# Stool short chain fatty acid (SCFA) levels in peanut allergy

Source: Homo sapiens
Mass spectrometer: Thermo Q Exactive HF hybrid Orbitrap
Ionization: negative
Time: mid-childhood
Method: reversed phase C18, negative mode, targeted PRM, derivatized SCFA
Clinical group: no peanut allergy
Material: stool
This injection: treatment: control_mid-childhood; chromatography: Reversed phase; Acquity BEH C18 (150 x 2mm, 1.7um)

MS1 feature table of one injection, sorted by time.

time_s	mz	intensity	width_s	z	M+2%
356	168.836	1.7e4	52	-	-
356	219.845	1.3e4	51	-	-
356	265.887	6.8e3	27	-	-
356	401.132	6.6e3	4	-	-
356	186.914	6.1e3	14	-	-
356	180.812	5.8e3	3	-	-
356	191.019	7.4e3	15	-	-
356	254.892	7.0e3	18	-	-
357	174.997	9.0e3	8	-	-
357	235.862	2.4e4	6	-	-
357	354.070	1.7e4	3	-	-
357	215.887	7.2e3	16	-	-
357	200.997	2.6e4	4	-	-
357	327.051	1.4e4	3	-	-
357	189.132	1.2e4	3	-	-
357	174.828	6.8e3	17	-	-
358	387.095	1.9e4	4	-	-
358	250.047	7.8e3	3	-	-
358	210.983	6.7e3	44	-	-
358	317.946	6.6e3	32	-	-
358	319.888	5.9e3	2	-	-
359	325.902	1.0e4	53	-	-
359	208.837	9.2e3	20	-	-
359	248.999	6.7e3	21	-	-
359	315.834	6.8e3	13	-	-
360	235.990	2.4e4	7	-	-
360	207.984	8.9e3	7	-	-
360	221.903	9.7e3	57	-	-
360	308.089	1.0e4	4	-	-
360	177.865	7.7e3	60	-	-
360	369.906	6.5e3	9	-	-
361	276.992	7.1e3	6	-	-
361	332.933	6.8e3	52	-	-
361	320.066	3.2e4	4	1	32
361	335.100	7.3e3	2	-	-
361	230.909	9.8e3	15	-	-
361	336.168	1.5e4	3	-	-
361	265.131	1.3e4	3	-	-
361	347.085	9.4e3	4	-	-
362	357.085	1.1e4	3	-	-
